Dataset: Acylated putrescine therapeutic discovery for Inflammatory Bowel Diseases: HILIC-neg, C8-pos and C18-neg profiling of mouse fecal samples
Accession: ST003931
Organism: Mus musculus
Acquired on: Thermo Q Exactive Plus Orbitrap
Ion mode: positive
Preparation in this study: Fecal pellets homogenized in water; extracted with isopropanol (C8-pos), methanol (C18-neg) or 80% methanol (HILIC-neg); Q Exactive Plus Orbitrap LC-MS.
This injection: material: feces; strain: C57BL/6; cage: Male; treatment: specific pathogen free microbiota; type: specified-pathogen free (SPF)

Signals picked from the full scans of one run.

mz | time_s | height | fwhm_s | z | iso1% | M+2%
389.305 | 322 | 5.5e5 | 3 | 1 | 20 | -
719.550 | 322 | 4.3e5 | 5 | 1 | 34 | -
636.460 | 322 | 3.0e5 | 6 | 2 | 70 | -
568.054 | 322 | 2.9e5 | 4 | 3 | 105 | -
752.618 | 322 | 2.8e5 | 4 | - | - | -
716.548 | 322 | 8.9e5 | 5 | - | - | -
655.488 | 322 | 8.9e5 | 5 | 1 | 36 | 12
378.266 | 322 | 8.2e5 | 5 | - | - | -
649.471 | 322 | 7.0e5 | 5 | 1 | 45 | -
658.472 | 322 | 6.7e5 | 6 | - | - | -
714.514 | 322 | 5.6e5 | 3 | 1 | 36 | -
689.403 | 322 | 2.8e5 | 8 | - | - | -
405.277 | 323 | 1.1e6 | 3 | 1 | 23 | -
270.279 | 323 | 4.2e5 | 4 | - | - | -
427.389 | 323 | 4.0e5 | 3 | - | - | -
843.559 | 323 | 3.6e5 | 3 | - | - | -
645.416 | 323 | 3.0e5 | 4 | - | - | -
404.281 | 323 | 2.6e5 | 4 | - | - | -
703.502 | 323 | 2.1e5 | 4 | - | - | -
349.211 | 323 | 7.9e5 | 4 | 1 | 26 | -
392.281 | 323 | 3.0e5 | 3 | - | - | -
393.277 | 323 | 1.2e6 | 3 | 1 | 24 | -
365.200 | 323 | 3.7e5 | 6 | - | - | -
419.293 | 323 | 3.2e5 | 3 | - | - | -
486.295 | 323 | 3.0e5 | 3 | - | - | -
337.167 | 324 | 6.4e5 | 4 | - | - | -
879.675 | 324 | 3.6e5 | 2 | 1 | 36 | -
641.491 | 324 | 2.2e5 | 3 | - | - | -
379.215 | 324 | 9.4e5 | 6 | - | - | -
917.621 | 324 | 8.3e5 | 3 | 1 | 46 | 19
378.231 | 324 | 4.3e5 | 5 | 1 | 31 | -
401.197 | 324 | 3.3e5 | 9 | - | - | -
942.717 | 324 | 3.0e5 | 3 | - | - | -
683.387 | 324 | 2.4e5 | 5 | 1 | 46 | -
457.239 | 324 | 2.2e5 | 3 | - | - | -
525.341 | 324 | 6.9e5 | 7 | 1 | 29 | -
627.433 | 324 | 6.7e5 | 6 | 1 | 49 | -
923.638 | 324 | 5.4e5 | 5 | 1 | 78 | -
351.220 | 324 | 4.3e5 | 6 | 1 | 25 | -
639.388 | 324 | 2.7e5 | 3 | 1 | 55 | 46
537.700 | 324 | 2.7e5 | 6 | - | - | -
623.432 | 324 | 2.3e5 | 4 | - | - | -
441.336 | 324 | 2.2e5 | 8 | 1 | 44 | -
388.185 | 324 | 2.2e5 | 8 | - | - | -
432.314 | 324 | 2.2e5 | 4 | - | - | -
485.360 | 324 | 1.3e6 | 4 | 1 | 28 | -
480.404 | 324 | 8.2e5 | 4 | 1 | 38 | -
432.383 | 324 | 7.8e5 | 4 | 1 | 37 | -
319.203 | 324 | 3.8e5 | 3 | - | - | -
445.367 | 325 | 1.2e6 | 4 | 1 | 37 | -
305.247 | 325 | 8.7e5 | 7 | - | - | -
520.384 | 325 | 6.1e5 | 7 | - | - | -
257.266 | 325 | 5.6e5 | 31 | - | - | -
428.315 | 325 | 5.0e5 | 3 | - | - | -
423.325 | 325 | 4.3e5 | 5 | 1 | 29 | -
337.204 | 325 | 3.6e5 | 5 | - | - | -
421.305 | 325 | 3.0e5 | 7 | 1 | 26 | -
380.218 | 325 | 2.7e5 | 6 | - | - | -
463.318 | 325 | 2.3e5 | 4 | - | - | -
336.325 | 325 | 1.3e6 | 7 | 1 | 25 | -
443.350 | 325 | 2.8e5 | 7 | - | - | -
497.431 | 325 | 2.6e5 | 7 | - | - | -
341.185 | 325 | 2.2e5 | 5 | - | - | -
281.247 | 325 | 2.9e5 | 6 | - | - | -
263.237 | 325 | 3.5e5 | 6 | - | - | -
323.257 | 325 | 3.4e5 | 6 | 1 | 21 | -
548.358 | 325 | 2.8e5 | 5 | - | - | -
457.330 | 325 | 2.4e5 | 4 | - | - | -
538.034 | 325 | 2.2e5 | 5 | - | - | -
247.132 | 326 | 2.7e5 | 5 | - | - | -
438.394 | 326 | 2.1e5 | 6 | - | - | -
387.181 | 326 | 9.2e5 | 9 | - | - | -
361.271 | 327 | 7.4e5 | 4 | 1 | 20 | -
459.347 | 327 | 6.0e5 | 5 | 1 | 33 | -
356.315 | 327 | 4.3e5 | 3 | 1 | 34 | -
393.198 | 327 | 3.4e5 | 10 | - | - | -
429.336 | 327 | 2.9e5 | 5 | 1 | 29 | -
372.347 | 327 | 2.5e5 | 9 | - | - | -
308.294 | 327 | 5.8e5 | 5 | 1 | 22 | -
552.375 | 327 | 2.6e5 | 5 | 3 | 84 | -
499.339 | 327 | 2.3e5 | 3 | 1 | 36 | -
504.306 | 328 | 4.7e5 | 4 | 1 | 20 | -
290.284 | 328 | 4.9e5 | 3 | 1 | 21 | -
558.050 | 328 | 3.4e5 | 6 | 1 | 26 | -
394.295 | 328 | 3.1e5 | 7 | - | - | -
455.169 | 328 | 2.7e5 | 6 | - | - | -
273.257 | 328 | 1.2e6 | 4 | 1 | 19 | -
394.330 | 328 | 2.4e5 | 7 | - | - | -
313.250 | 329 | 5.1e5 | 4 | 1 | 24 | -
385.234 | 329 | 6.8e5 | 7 | 1 | 29 | -
558.385 | 329 | 3.5e5 | 5 | 3 | 57 | -
566.348 | 330 | 7.7e5 | 8 | 1 | 30 | -
775.546 | 330 | 2.7e5 | 7 | - | - | -
457.350 | 330 | 2.5e5 | 4 | - | - | -
732.021 | 331 | 3.2e5 | 6 | - | - | -
537.717 | 331 | 3.0e5 | 7 | 3 | 85 | -
572.726 | 331 | 2.9e5 | 6 | 3 | 105 | -
508.701 | 331 | 3.4e5 | 5 | - | - | -
552.393 | 331 | 2.3e5 | 7 | - | - | -
479.016 | 331 | 2.5e5 | 5 | - | - | -
523.042 | 331 | 3.8e5 | 6 | 3 | 75 | -
483.380 | 331 | 2.2e5 | 5 | - | - | -
731.520 | 332 | 3.7e5 | 7 | 1 | 39 | -
449.153 | 332 | 2.8e5 | 9 | - | - | -
424.282 | 332 | 8.6e5 | 4 | 1 | 24 | 7
508.366 | 332 | 3.7e5 | 5 | - | - | -
710.008 | 332 | 3.3e5 | 7 | 2 | 53 | -
493.691 | 332 | 3.3e5 | 6 | - | - | -
776.048 | 332 | 2.7e5 | 6 | 2 | 52 | -
348.289 | 332 | 1.1e6 | 5 | 1 | 24 | -
296.219 | 332 | 5.6e5 | 7 | 1 | 17 | -
250.177 | 332 | 4.7e5 | 4 | 1 | 13 | -
587.401 | 332 | 2.9e5 | 5 | 3 | 86 | -
753.533 | 332 | 4.2e5 | 8 | 2 | 72 | -
458.399 | 333 | 8.5e5 | 5 | 1 | 35 | 5
697.558 | 333 | 8.3e5 | 5 | 1 | 46 | -
739.500 | 333 | 8.2e5 | 6 | - | - | -
687.494 | 333 | 3.4e5 | 8 | 1 | 40 | -
288.922 | 333 | 2.2e5 | 5 | - | - | -
383.255 | 333 | 1.0e6 | 4 | 1 | 25 | -
580.364 | 333 | 9.8e5 | 3 | 1 | 31 | 6
709.507 | 333 | 4.6e5 | 7 | - | - | -
249.185 | 333 | 3.6e5 | 8 | 1 | 21 | -
402.338 | 333 | 3.3e5 | 4 | 1 | 24 | -
253.252 | 333 | 3.1e5 | 5 | 1 | 26 | -
711.574 | 333 | 8.9e5 | 3 | 1 | 43 | 13
376.342 | 334 | 9.0e5 | 5 | 1 | 24 | -
356.279 | 334 | 3.5e5 | 5 | - | - | -
494.420 | 334 | 3.9e5 | 4 | 1 | 37 | -
740.503 | 335 | 3.7e5 | 6 | - | - | -
687.995 | 335 | 2.9e5 | 7 | - | - | -
393.277 | 335 | 5.2e5 | 5 | 1 | 24 | -
761.481 | 335 | 4.0e5 | 3 | 1 | 46 | -
463.378 | 335 | 3.5e5 | 5 | - | - | -
435.269 | 335 | 2.9e5 | 2 | 1 | 24 | -
379.262 | 336 | 5.7e5 | 6 | - | - | -
325.211 | 336 | 4.7e5 | 5 | 1 | 23 | -
421.253 | 336 | 3.9e5 | 5 | 1 | 26 | -
572.368 | 336 | 2.4e5 | 3 | 1 | 32 | -
665.480 | 336 | 2.4e5 | 8 | 2 | 71 | -
377.302 | 336 | 2.2e5 | 3 | - | - | -
412.378 | 336 | 3.9e5 | 3 | 1 | 34 | -
851.638 | 336 | 2.5e5 | 4 | - | - | -
521.431 | 336 | 2.1e5 | 6 | - | - | -
295.194 | 337 | 1.3e6 | 5 | 1 | 20 | -
355.215 | 337 | 1.0e6 | 5 | 1 | 20 | -
573.416 | 337 | 9.7e5 | 4 | 1 | 35 | -
327.220 | 337 | 7.9e5 | 5 | 1 | 18 | -
341.199 | 337 | 5.6e5 | 5 | - | - | -
278.245 | 337 | 5.4e5 | 7 | - | - | -
374.307 | 337 | 5.1e5 | 6 | - | - | -
377.197 | 337 | 4.4e5 | 5 | 1 | 25 | -
635.386 | 337 | 3.1e5 | 4 | 1 | 43 | -
845.621 | 337 | 3.0e5 | 3 | 1 | 58 | -
313.205 | 337 | 2.9e5 | 5 | 1 | 22 | -
354.231 | 337 | 2.6e5 | 5 | 1 | 23 | -
369.198 | 337 | 2.2e5 | 5 | - | - | -
641.403 | 337 | 4.3e5 | 5 | 1 | 29 | -
598.431 | 337 | 2.1e5 | 3 | 1 | 33 | -
351.227 | 338 | 1.2e6 | 3 | 1 | 23 | -
491.292 | 338 | 7.9e5 | 3 | 1 | 33 | -
328.320 | 338 | 6.5e5 | 4 | 1 | 22 | -
330.248 | 338 | 3.4e5 | 3 | - | - | -
577.732 | 338 | 3.1e5 | 7 | 3 | 66 | -
571.721 | 338 | 2.3e5 | 5 | - | - | -
513.273 | 339 | 3.1e5 | 3 | 1 | 29 | -
350.304 | 339 | 2.7e5 | 5 | 1 | 35 | -
492.323 | 339 | 4.1e5 | 3 | 1 | 30 | -
309.276 | 339 | 2.9e5 | 4 | - | - | -
386.362 | 339 | 2.4e5 | 6 | 1 | 22 | -
444.379 | 339 | 1.3e6 | 6 | - | - | -
266.172 | 339 | 1.0e6 | 8 | 1 | 15 | -
315.289 | 339 | 8.2e5 | 4 | - | - | -
377.268 | 339 | 8.1e5 | 6 | 1 | 23 | -
577.397 | 339 | 3.9e5 | 6 | - | - | -
419.351 | 339 | 3.9e5 | 7 | 1 | 27 | -
478.410 | 339 | 2.5e5 | 3 | 1 | 31 | -
475.297 | 339 | 2.4e5 | 4 | 1 | 46 | -
586.751 | 339 | 2.2e5 | 6 | - | - | -
227.183 | 340 | 3.0e5 | 32 | - | - | -
402.345 | 340 | 5.7e5 | 4 | - | - | -
243.195 | 340 | 3.7e5 | 5 | 1 | 13 | -
431.169 | 340 | 3.2e5 | 8 | - | - | -
436.378 | 340 | 2.6e5 | 4 | - | - | -
592.741 | 340 | 2.4e5 | 4 | - | - | -
259.190 | 340 | 2.2e5 | 4 | - | - | -
334.331 | 340 | 6.2e5 | 4 | 1 | 24 | -
542.389 | 340 | 4.8e5 | 7 | - | - | -
450.393 | 340 | 3.7e5 | 4 | 1 | 37 | -
256.227 | 340 | 3.2e5 | 11 | - | - | -
445.382 | 340 | 3.1e5 | 6 | - | - | -
332.315 | 340 | 2.7e5 | 5 | 1 | 22 | -
353.244 | 340 | 2.6e5 | 8 | - | - | -
804.566 | 340 | 2.7e5 | 7 | - | - | -
368.315 | 340 | 2.2e5 | 14 | - | - | -
771.643 | 340 | 2.1e5 | 3 | 1 | 51 | -
250.177 | 341 | 6.2e5 | 5 | 1 | 14 | -
362.303 | 341 | 3.1e5 | 5 | 1 | 29 | -
542.724 | 341 | 4.0e5 | 6 | 3 | 60 | -
669.613 | 341 | 3.2e5 | 3 | 1 | 40 | -
592.073 | 341 | 2.9e5 | 7 | 3 | 107 | -
424.282 | 341 | 6.0e5 | 4 | 1 | 27 | -
456.441 | 341 | 2.9e5 | 3 | - | - | -
782.553 | 342 | 3.2e5 | 7 | 2 | 82 | -
622.574 | 342 | 3.1e5 | 3 | 1 | 37 | -
322.250 | 342 | 5.0e5 | 4 | - | - | -
571.741 | 342 | 2.8e5 | 7 | 3 | 108 | -
288.921 | 342 | 2.5e5 | 5 | - | - | -
636.553 | 342 | 5.2e5 | 5 | 1 | 42 | 14
528.048 | 342 | 3.6e5 | 7 | - | - | -
343.331 | 342 | 2.3e5 | 5 | 1 | 21 | -
406.329 | 343 | 1.3e6 | 4 | 1 | 25 | -
557.065 | 343 | 3.4e5 | 7 | - | - | -
739.029 | 343 | 3.1e5 | 8 | - | - | -
356.292 | 343 | 2.4e5 | 6 | - | - | -
557.734 | 343 | 2.1e5 | 4 | - | - | -
715.500 | 343 | 3.2e5 | 6 | - | - | -
760.541 | 343 | 3.2e5 | 5 | 2 | 91 | -
606.748 | 343 | 3.1e5 | 5 | 3 | 103 | -
296.219 | 343 | 5.9e5 | 6 | - | - | -
566.348 | 343 | 3.7e5 | 7 | 1 | 34 | -
716.514 | 343 | 2.8e5 | 8 | - | - | -
483.381 | 344 | 5.2e5 | 4 | 1 | 39 | -
527.714 | 344 | 4.3e5 | 6 | - | - | -
557.399 | 344 | 3.2e5 | 6 | - | - | -
513.039 | 344 | 2.9e5 | 6 | 1 | 17 | -
498.698 | 344 | 2.1e5 | 6 | - | - | -
636.478 | 344 | 2.1e5 | 5 | - | - | -
449.153 | 344 | 3.1e5 | 6 | 1 | 27 | -
513.373 | 344 | 2.4e5 | 7 | 3 | 54 | -
664.585 | 345 | 7.6e5 | 3 | 1 | 44 | -
738.528 | 345 | 3.3e5 | 6 | - | - | -
435.346 | 345 | 2.5e5 | 4 | - | - | -
576.393 | 346 | 2.3e5 | 4 | 3 | 81 | -
538.386 | 346 | 6.7e5 | 4 | 1 | 28 | 8
425.304 | 346 | 5.9e5 | 6 | - | - | -
591.459 | 346 | 4.3e5 | 2 | 1 | 36 | -
457.184 | 346 | 2.4e5 | 3 | 1 | 26 | -
569.477 | 347 | 9.5e5 | 3 | 1 | 36 | 10
379.262 | 347 | 3.4e5 | 3 | 1 | 29 | -
693.434 | 347 | 2.7e5 | 4 | - | - | -
334.310 | 347 | 5.9e5 | 10 | 1 | 28 | -
305.245 | 347 | 5.1e5 | 2 | - | - | -
631.464 | 347 | 3.3e5 | 3 | 1 | 35 | -
694.502 | 347 | 2.3e5 | 7 | - | - | -
609.483 | 347 | 6.0e5 | 2 | 1 | 38 | -
363.286 | 348 | 1.3e6 | 3 | 1 | 20 | -
389.197 | 348 | 1.0e6 | 4 | 1 | 21 | -
367.215 | 348 | 5.1e5 | 4 | - | - | -
374.306 | 348 | 4.7e5 | 4 | 1 | 29 | -
395.214 | 348 | 3.7e5 | 3 | - | - | -
923.668 | 348 | 3.2e5 | 3 | 1 | 62 | -
929.685 | 348 | 3.2e5 | 3 | 1 | 70 | -
975.777 | 348 | 2.9e5 | 1 | 1 | 50 | -
381.231 | 348 | 9.5e5 | 4 | 1 | 25 | -
406.297 | 348 | 7.6e5 | 2 | - | - | -
508.376 | 348 | 6.5e5 | 4 | - | - | -
719.560 | 348 | 4.3e5 | 2 | 1 | 50 | -
353.236 | 348 | 4.0e5 | 4 | - | - | -
403.213 | 348 | 3.8e5 | 3 | - | - | -
582.069 | 348 | 2.2e5 | 1 | - | - | -
421.308 | 348 | 7.2e5 | 2 | 1 | 23 | -
685.535 | 348 | 6.3e5 | 3 | 1 | 54 | -
339.220 | 348 | 3.0e5 | 3 | - | - | -
711.573 | 348 | 9.0e5 | 2 | 1 | 56 | 15
510.391 | 348 | 5.6e5 | 4 | 1 | 28 | -
380.246 | 348 | 3.1e5 | 3 | - | - | -
354.336 | 348 | 2.5e5 | 4 | - | - | -
784.665 | 349 | 1.2e6 | 5 | 1 | 34 | -
779.617 | 349 | 3.6e5 | 2 | - | - | -
765.601 | 349 | 1.2e6 | 3 | - | - | -
679.517 | 349 | 1.2e6 | 3 | 1 | 49 | -
467.332 | 349 | 1.1e6 | 4 | - | - | -
358.331 | 349 | 8.3e5 | 4 | - | - | -
513.302 | 349 | 4.7e5 | 2 | - | - | -
561.737 | 349 | 3.3e5 | 1 | - | - | -
488.310 | 349 | 3.3e5 | 3 | - | - | -
460.414 | 349 | 5.5e5 | 5 | - | - | -
597.079 | 349 | 4.1e5 | 4 | - | - | -
764.604 | 349 | 3.5e5 | 2 | - | - | -
983.754 | 349 | 3.0e5 | 2 | 1 | 68 | -
591.088 | 349 | 2.3e5 | 4 | - | - | -
757.655 | 349 | 3.8e5 | 1 | - | - | -
612.088 | 349 | 2.8e5 | 2 | - | - | -
766.605 | 350 | 5.9e5 | 3 | - | - | -
508.346 | 350 | 4.9e5 | 2 | - | - | -
750.601 | 350 | 3.4e5 | 3 | - | - | -
724.625 | 350 | 2.5e5 | 2 | - | - | -
385.311 | 350 | 1.2e6 | 8 | 1 | 15 | -
381.264 | 350 | 5.6e5 | 2 | - | - | -
612.446 | 350 | 3.8e5 | 2 | - | - | -
343.321 | 350 | 4.8e5 | 2 | - | - | -
444.271 | 350 | 4.6e5 | 2 | - | - | -
447.346 | 350 | 4.5e5 | 3 | - | - | -
642.602 | 350 | 3.6e5 | 3 | - | - | -
399.269 | 351 | 5.7e5 | 2 | - | - | -
725.608 | 351 | 5.6e5 | 1 | - | - | -
300.298 | 352 | 1.3e6 | 5 | - | - | -
547.062 | 352 | 6.1e5 | 6 | - | - | -
768.576 | 352 | 1.0e6 | 6 | - | - | -
763.565 | 353 | 7.7e5 | 8 | - | - | -
818.565 | 353 | 8.1e5 | 5 | - | - | -
363.327 | 353 | 4.7e5 | 3 | - | - | -
815.591 | 354 | 7.6e5 | 6 | - | - | -
561.737 | 354 | 6.4e5 | 3 | - | - | -
745.644 | 354 | 8.6e5 | 7 | - | - | -
368.424 | 354 | 8.4e5 | 5 | - | - | -
524.415 | 354 | 4.5e5 | 2 | - | - | -
350.305 | 355 | 7.8e5 | 5 | - | - | -
782.665 | 355 | 5.7e5 | 4 | - | - | -
317.305 | 355 | 5.0e5 | 4 | - | - | -
441.337 | 355 | 3.4e5 | 2 | - | - | -
457.283 | 355 | 1.1e6 | 9 | - | - | -
421.368 | 355 | 3.8e5 | 3 | - | - | -
396.347 | 355 | 7.6e5 | 3 | - | - | -
562.071 | 355 | 7.2e5 | 1 | - | - | -
626.430 | 355 | 5.1e5 | 2 | - | - | -
359.136 | 355 | 4.8e5 | 1 | - | - | -
450.288 | 355 | 3.7e5 | 5 | - | - | -
466.274 | 355 | 2.9e5 | 4 | - | - | -
399.269 | 355 | 3.8e5 | 3 | - | - | -
725.611 | 356 | 4.9e5 | 1 | - | - | -
330.336 | 356 | 3.8e5 | 2 | - | - | -
768.050 | 356 | 3.0e5 | 2 | - | - | -
665.499 | 356 | 2.6e5 | 4 | - | - | -
420.348 | 356 | 2.5e5 | 3 | - | - | -
757.655 | 356 | 6.1e5 | 3 | - | - | -
714.605 | 356 | 2.5e5 | 2 | - | - | -
909.549 | 356 | 5.7e5 | 4 | 2 | 92 | -
741.516 | 356 | 4.9e5 | 2 | - | - | -
525.271 | 356 | 3.3e5 | 4 | - | - | -
517.711 | 356 | 2.8e5 | 3 | - | - | -
547.396 | 356 | 2.2e5 | 2 | - | - | -
511.255 | 357 | 6.9e5 | 3 | 1 | 31 | -
363.252 | 357 | 6.2e5 | 36 | - | - | -
406.297 | 357 | 4.0e5 | 3 | - | - | -
745.535 | 357 | 3.7e5 | 2 | 2 | 83 | -
579.242 | 357 | 3.2e5 | 3 | - | - | -
381.264 | 357 | 3.0e5 | 4 | - | - | -
385.331 | 357 | 2.5e5 | 2 | - | - | -
508.346 | 357 | 7.0e5 | 3 | 1 | 31 | -
766.605 | 357 | 6.0e5 | 4 | - | - | -
513.303 | 357 | 4.6e5 | 4 | 1 | 31 | -
601.417 | 357 | 3.6e5 | 3 | - | - | -
522.362 | 357 | 2.4e5 | 4 | - | - | -
407.293 | 357 | 1.1e6 | 4 | 1 | 21 | -
384.346 | 357 | 2.8e5 | 9 | - | - | -
610.416 | 357 | 2.5e5 | 2 | - | - | -
503.370 | 357 | 2.2e5 | 4 | - | - | -
594.412 | 358 | 4.3e5 | 4 | 1 | 37 | -
711.574 | 358 | 7.9e5 | 6 | 1 | 51 | 16
332.287 | 358 | 5.3e5 | 19 | - | - | -
363.286 | 358 | 3.1e5 | 8 | - | - | -
430.369 | 358 | 2.9e5 | 5 | - | - | -
349.314 | 358 | 2.4e5 | 10 | - | - | -
455.349 | 359 | 8.5e5 | 5 | 1 | 36 | -
464.409 | 359 | 4.2e5 | 3 | 1 | 30 | -
450.394 | 359 | 4.2e5 | 4 | - | - | -
652.604 | 359 | 2.5e5 | 3 | - | - | -
432.359 | 359 | 2.9e5 | 3 | - | - | -
616.092 | 359 | 2.8e5 | 7 | - | - | -
616.426 | 360 | 3.3e5 | 7 | - | - | -
664.585 | 360 | 2.5e5 | 7 | - | - | -
640.120 | 360 | 2.3e5 | 7 | - | - | -
625.111 | 361 | 2.8e5 | 6 | - | - | -
645.442 | 361 | 2.2e5 | 7 | - | - | -
630.767 | 362 | 2.5e5 | 6 | 3 | 95 | -
610.770 | 362 | 4.1e5 | 5 | - | - | -
772.577 | 362 | 3.8e5 | 4 | 1 | 29 | -
351.289 | 362 | 3.7e5 | 3 | 1 | 23 | -
625.445 | 362 | 2.6e5 | 5 | - | - | -
581.418 | 363 | 4.1e5 | 7 | - | - | -
596.094 | 363 | 4.2e5 | 7 | - | - | -
771.574 | 363 | 7.6e5 | 3 | - | - | -
279.159 | 363 | 5.2e5 | 7 | 1 | 18 | -
429.240 | 363 | 4.6e5 | 4 | 1 | 26 | -
449.337 | 363 | 7.6e5 | 4 | 1 | 24 | -
581.084 | 364 | 4.4e5 | 8 | 1 | 28 | -
610.435 | 364 | 4.0e5 | 6 | - | - | -
595.759 | 364 | 3.8e5 | 7 | - | - | -
611.104 | 364 | 2.5e5 | 3 | - | - | -
409.311 | 364 | 2.7e5 | 31 | 1 | 17 | -
581.753 | 364 | 2.6e5 | 6 | - | - | -
425.305 | 364 | 5.8e5 | 5 | 1 | 27 | -
367.368 | 364 | 4.5e5 | 5 | 1 | 34 | -
319.299 | 364 | 2.7e5 | 5 | 1 | 21 | -
566.408 | 364 | 3.7e5 | 7 | - | - | -
408.308 | 365 | 9.2e5 | 33 | - | - | -
551.733 | 365 | 2.7e5 | 8 | 3 | 81 | -
552.402 | 365 | 8.1e5 | 5 | 1 | 31 | 6
566.743 | 366 | 3.4e5 | 7 | - | - | -
537.058 | 367 | 2.1e5 | 9 | 3 | 88 | -
486.430 | 367 | 5.9e5 | 5 | 1 | 38 | -
511.283 | 368 | 5.9e5 | 5 | 1 | 40 | -
694.520 | 368 | 2.5e5 | 8 | 2 | 95 | -
393.298 | 368 | 6.5e5 | 4 | 1 | 23 | -
388.342 | 369 | 3.9e5 | 5 | 1 | 25 | -
402.357 | 369 | 2.8e5 | 5 | 1 | 28 | -
583.396 | 369 | 2.5e5 | 9 | 1 | 43 | -
485.339 | 370 | 8.1e5 | 4 | - | - | -
